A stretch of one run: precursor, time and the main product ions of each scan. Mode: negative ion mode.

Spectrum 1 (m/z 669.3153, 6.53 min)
m/z         intensidade
=======================
126.9058    35.9
669.3148    100.0

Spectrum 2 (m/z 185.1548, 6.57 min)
m/z         intensidade
=======================
185.1538    100.0

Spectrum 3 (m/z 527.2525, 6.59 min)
m/z         intensidade
=======================
116.9269    7.8
527.2526    100.0

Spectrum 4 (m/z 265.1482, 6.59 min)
m/z         intensidade
=======================
126.9041    79.3
205.1239    45.7
205.1602    41.3
265.1477    100.0

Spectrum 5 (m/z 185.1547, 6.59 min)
m/z         intensidade
=======================
122.9657    95.4
185.1559    100.0

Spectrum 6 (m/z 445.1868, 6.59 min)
m/z         intensidade
=======================
126.9056    100.0

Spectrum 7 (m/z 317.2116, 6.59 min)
m/z         intensidade
=======================
167.1086    100.0

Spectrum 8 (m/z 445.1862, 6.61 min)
m/z         intensidade
=======================
126.9020    100.0

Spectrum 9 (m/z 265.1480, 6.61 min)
m/z         intensidade
=======================
126.9056    22.1
265.1483    100.0

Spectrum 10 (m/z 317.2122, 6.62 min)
m/z         intensidade
=======================
141.1296    39.4
317.2124    100.0

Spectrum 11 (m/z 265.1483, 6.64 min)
m/z         intensidade
=======================
162.0688    7.0
265.1484    100.0

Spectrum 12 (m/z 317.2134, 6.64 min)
m/z         intensidade
=======================
107.0494    32.7
317.2125    100.0

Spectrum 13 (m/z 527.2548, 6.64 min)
m/z         intensidade
=======================
126.9060    20.2
527.2523    100.0

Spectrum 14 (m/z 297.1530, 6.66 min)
m/z         intensidade
=======================
183.0129    15.6
297.1527    100.0

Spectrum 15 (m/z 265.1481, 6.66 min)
m/z         intensidade
=======================
126.9060    3.9
265.1478    100.0

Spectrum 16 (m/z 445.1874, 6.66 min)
m/z         intensidade
=======================
126.9051    100.0

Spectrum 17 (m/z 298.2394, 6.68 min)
m/z         intensidade
=======================
221.0679    67.9
298.2394    100.0

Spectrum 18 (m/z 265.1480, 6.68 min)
m/z         intensidade
=======================
265.1469    100.0

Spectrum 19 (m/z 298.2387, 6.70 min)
m/z         intensidade
=======================
297.1419    16.5
297.1538    100.0
298.1571    64.8
298.2367    13.9

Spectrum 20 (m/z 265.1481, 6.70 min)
m/z         intensidade
=======================
188.8009    7.9
203.1077    8.8
265.1478    100.0

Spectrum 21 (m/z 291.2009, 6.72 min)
m/z         intensidade
=======================
225.1455    36.0
291.1993    100.0

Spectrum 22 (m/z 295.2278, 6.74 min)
m/z         intensidade
=======================
188.9386    63.6
195.1390    63.6
277.2080    65.1
277.2173    78.8
278.2199    68.2
295.2245    100.0

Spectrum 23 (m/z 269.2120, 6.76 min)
m/z         intensidade
=======================
223.2083    12.3
269.2099    100.0

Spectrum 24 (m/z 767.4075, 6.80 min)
m/z         intensidade
=======================
126.9057    85.9
534.2112    25.6
767.4076    100.0

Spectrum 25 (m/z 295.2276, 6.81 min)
m/z         intensidade
=======================
188.9402    35.7
233.2175    31.0
277.2185    100.0
295.2262    73.0

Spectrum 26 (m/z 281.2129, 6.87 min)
m/z         intensidade
=======================
281.2126    100.0

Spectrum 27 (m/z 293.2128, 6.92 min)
m/z         intensidade
=======================
113.0793    34.2
220.1481    57.7
221.1535    100.0
222.1600    43.2
235.1711    45.9
236.1048    52.2
293.2125    74.8

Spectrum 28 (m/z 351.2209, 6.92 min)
m/z         intensidade
=======================
311.1689    32.9
351.2206    100.0

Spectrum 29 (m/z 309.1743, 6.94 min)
m/z         intensidade
=======================
183.0153    6.1
309.1737    100.0

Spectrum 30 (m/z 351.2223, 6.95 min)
m/z         intensidade
=======================
351.2193    100.0

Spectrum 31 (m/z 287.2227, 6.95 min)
m/z         intensidade
=======================
241.2189    26.5
287.2230    100.0

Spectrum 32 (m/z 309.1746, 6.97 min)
m/z         intensidade
=======================
152.0841    5.3
265.2203    4.8
309.1754    100.0

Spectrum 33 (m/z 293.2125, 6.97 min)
m/z         intensidade
=======================
113.0959    56.1
179.1066    22.2
179.1432    18.3
188.9400    21.4
195.1405    20.6
221.1553    14.4
249.2189    21.8
293.2144    100.0

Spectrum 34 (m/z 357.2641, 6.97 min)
m/z         intensidade
=======================
297.2422    100.0
315.2570    42.8

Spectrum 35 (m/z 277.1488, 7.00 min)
m/z         intensidade
=======================
277.1454    100.0

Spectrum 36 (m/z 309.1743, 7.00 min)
m/z         intensidade
=======================
309.1740    100.0

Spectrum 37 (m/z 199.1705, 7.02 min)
m/z         intensidade
=======================
181.1594    5.6
199.1712    100.0

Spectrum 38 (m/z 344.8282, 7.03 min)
m/z         intensidade
=======================
126.9047    100.0
344.8280    65.5

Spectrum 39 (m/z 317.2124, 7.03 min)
m/z         intensidade
=======================
113.0970    12.0
317.2121    100.0

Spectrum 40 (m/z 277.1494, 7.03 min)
m/z         intensidade
=======================
277.1493    100.0
277.6461    66.7

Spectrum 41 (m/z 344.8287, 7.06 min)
m/z         intensidade
=======================
126.9054    100.0
298.2495    5.6
344.8269    37.9

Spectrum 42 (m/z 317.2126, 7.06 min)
m/z         intensidade
=======================
113.0957    4.8
317.2124    100.0

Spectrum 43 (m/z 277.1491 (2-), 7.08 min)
m/z         intensidade
=======================
172.7169    2.1
216.9246    1.6
277.1490    100.0
278.6518    3.8
457.3369    12.4
458.3391    3.6

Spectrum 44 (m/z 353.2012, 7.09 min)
m/z         intensidade
=======================
353.2012    100.0

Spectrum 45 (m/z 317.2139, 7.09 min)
m/z         intensidade
=======================
111.0438    8.8
317.2122    100.0

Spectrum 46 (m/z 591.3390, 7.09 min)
m/z         intensidade
=======================
126.9048    13.9
174.9752    7.1
199.1713    7.8
235.0807    11.5
253.0935    34.4
255.2323    100.0
256.2374    18.3
491.3243    15.3

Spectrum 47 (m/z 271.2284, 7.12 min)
m/z         intensidade
=======================
271.1689    100.0
271.2236    68.4

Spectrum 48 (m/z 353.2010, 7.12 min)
m/z         intensidade
=======================
353.2015    100.0

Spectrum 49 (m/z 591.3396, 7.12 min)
m/z         intensidade
=======================
100.0400    6.7
126.9052    16.6
235.0824    12.2
253.0936    35.7
255.2325    100.0
256.2378    21.3
266.1137    8.1
491.3257    10.3

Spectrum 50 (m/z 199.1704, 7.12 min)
m/z         intensidade
=======================
181.1621    2.9
199.1702    100.0

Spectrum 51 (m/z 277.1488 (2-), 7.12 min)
m/z         intensidade
=======================
277.1487    100.0
279.2254    4.2
457.3380    10.7
458.3446    5.7

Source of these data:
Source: Asparagopsis taxiformis
MS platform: Bruker timsTOF
Material: gametophyte thalli
Sampling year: 2021
Time: Summer
Sample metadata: temp: 29; month: 8
Project: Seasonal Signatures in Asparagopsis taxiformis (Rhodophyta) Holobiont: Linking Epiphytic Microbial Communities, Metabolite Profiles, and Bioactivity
